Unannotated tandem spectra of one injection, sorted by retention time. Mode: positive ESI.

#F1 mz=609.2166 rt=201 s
73.0322	0.041
74.9335	0.038
163.0524	0.044
335.1589	0.104
335.1995	0.095
423.9547	0.063
447.1625	0.393
528.4057	0.052
550.0893	0.050
609.2162	1.000

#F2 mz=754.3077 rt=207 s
153.1274	0.263
215.9729	0.090
224.0507	0.084
226.0287	0.105
284.0706	1.000
298.0871	0.071
310.0504	0.094
314.0790	0.106
328.0610	0.588
346.0701	0.081
386.1026	0.962
404.1127	0.692
405.1200	0.160
500.3741	0.073

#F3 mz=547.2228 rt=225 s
153.1274	0.149
163.0390	0.681
195.0781	0.066
267.0992	0.077
276.1043	0.100
280.1432	0.108
289.1487	0.071
361.1691	0.162
369.6678	0.097
370.1747	1.000
370.6765	0.180
372.1260	0.105
389.1484	0.343
407.1598	0.068

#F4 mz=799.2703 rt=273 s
371.1381	0.156
389.1489	0.225
503.1805	1.000

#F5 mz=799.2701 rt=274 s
371.1379	0.139
389.1488	0.190
503.1805	1.000

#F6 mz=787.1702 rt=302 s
147.0446	0.101
187.0366	0.043
259.0424	0.221
361.0886	0.044
405.0259	0.047
405.0794	1.000

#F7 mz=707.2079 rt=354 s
173.0125	0.060
201.0075	0.042
219.0180	0.047
244.9976	0.053
355.1424	0.282
373.1537	1.000
397.1531	0.364
415.1643	0.692
441.1433	0.474
459.1551	0.054

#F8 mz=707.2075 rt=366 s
173.0122	0.055
201.0073	0.041
219.0178	0.046
244.9966	0.112
261.0286	0.056
323.0285	0.045
355.1427	0.417
373.1530	0.234
397.1534	1.000
415.1638	0.211
441.1432	0.565
457.1737	0.069

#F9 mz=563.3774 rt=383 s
177.0884	1.000
193.1205	0.075
207.0990	0.893
223.1304	0.561
253.1409	0.725
283.1517	0.216
299.1798	0.052
329.1928	0.163
335.2533	0.127
335.2961	0.107
418.9932	0.044
553.5201	0.053

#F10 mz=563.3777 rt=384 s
131.1072	0.041
177.0884	1.000
193.1201	0.117
207.0990	0.968
223.1302	0.571
247.9020	0.043
253.1406	0.725
283.1509	0.279
299.1828	0.056
329.1926	0.171
356.9246	0.042
365.4406	0.042
369.2248	0.086
494.2545	0.041

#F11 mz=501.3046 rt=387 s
50.8995	0.020
147.9968	0.025
294.0063	0.028
329.1572	0.124
331.1734	0.243
352.7979	0.026
501.3038	1.000

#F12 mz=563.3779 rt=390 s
131.1064	0.060
177.0886	1.000
193.1206	0.114
207.0991	0.934
223.1301	0.456
253.1416	0.652
283.1519	0.278
329.1919	0.153
335.2427	0.092
335.2826	0.157
553.4384	0.061
553.5331	0.062

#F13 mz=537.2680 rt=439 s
119.9068	0.044
185.2061	0.043
271.0430	0.067
282.2786	0.079
289.0535	1.000
295.9898	0.051
324.1203	0.050
419.2016	0.060
420.1902	0.043
463.1935	0.371
493.2793	0.245
537.2632	0.785

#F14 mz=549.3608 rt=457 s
163.0727	0.317
177.0883	0.860
179.1040	0.111
193.1198	0.083
207.0989	1.000
209.1146	0.125
223.1302	0.541
239.1249	0.288
253.1407	0.981
255.1561	0.051
269.1358	0.229
283.1513	0.179
315.1775	0.241
369.2244	0.086

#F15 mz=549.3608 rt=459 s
163.0728	0.351
177.0884	0.954
179.1040	0.129
193.1198	0.089
207.0990	1.000
209.1146	0.137
223.1302	0.589
239.1251	0.328
251.1251	0.050
253.1408	0.921
269.1359	0.266
283.1512	0.170
315.1776	0.190
369.2244	0.107

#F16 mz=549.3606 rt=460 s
163.0728	0.347
177.0884	1.000
179.1040	0.148
193.1200	0.105
207.0990	0.997
209.1145	0.141
223.1302	0.625
239.1250	0.358
253.1407	0.873
269.1359	0.321
283.1515	0.155
285.1679	0.047
315.1775	0.163
369.2249	0.107

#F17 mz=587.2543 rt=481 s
98.9847	0.860
135.0806	0.168
155.0469	0.166
183.0573	0.045
211.1095	0.064
227.0835	1.000

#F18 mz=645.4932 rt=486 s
177.0885	1.000
193.1199	0.508
207.0993	0.094
223.1302	0.185
265.1771	0.064
295.1880	0.417
311.2198	0.083
333.2037	0.073
337.2350	0.240
367.2467	0.046
389.2294	0.055
455.3344	0.317

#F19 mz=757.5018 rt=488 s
184.0735	1.000
185.0770	0.136
757.4998	0.679

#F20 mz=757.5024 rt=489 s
184.0735	0.932
185.0770	0.129
757.5026	1.000

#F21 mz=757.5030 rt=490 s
184.0734	0.752
185.0770	0.107
757.5026	1.000

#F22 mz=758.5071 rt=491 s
184.0735	1.000
185.0770	0.186
186.0780	0.077
758.5056	0.282

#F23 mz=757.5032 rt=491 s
184.0734	1.000
185.0770	0.137
757.5022	0.958

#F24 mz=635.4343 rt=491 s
59.0501	0.042
131.1068	0.051
163.0728	0.223
177.0885	1.000
179.1041	0.292
193.1199	0.349
207.0990	0.432
209.1149	0.099
223.1303	0.803
239.1251	0.183
253.1409	0.308
325.1983	0.041

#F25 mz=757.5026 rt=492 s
184.0734	1.000
185.0770	0.126
757.5007	0.427

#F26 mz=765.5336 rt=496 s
59.0499	0.047
131.1070	0.055
177.0884	0.742
193.1199	0.715
207.0991	0.237
223.1303	1.000
239.1617	0.102
253.1407	0.321
269.1713	0.223
339.2153	0.052

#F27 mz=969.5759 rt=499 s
347.0949	0.054
363.0899	0.070
627.2706	0.067
659.3632	0.229
713.3395	0.058
731.3820	0.129
773.4266	0.055
801.4604	0.077
841.4939	0.164
881.5302	0.086
883.5030	1.000
923.5334	0.582
951.5612	0.189
969.5707	0.536

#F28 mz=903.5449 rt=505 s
177.0885	0.968
191.1068	1.000
205.1224	0.154
207.0990	0.922
223.1307	0.266
253.1409	0.773
283.1519	0.343
329.1930	0.372
591.2927	0.086
645.3389	0.302
647.3547	0.085
677.3646	0.149
689.3664	0.148
721.3903	0.128

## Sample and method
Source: Coreopsis lanceolata
Acquired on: Orbitrap Fusion
Sample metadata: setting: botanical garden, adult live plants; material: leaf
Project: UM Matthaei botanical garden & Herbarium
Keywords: Plant peptides
MassIVE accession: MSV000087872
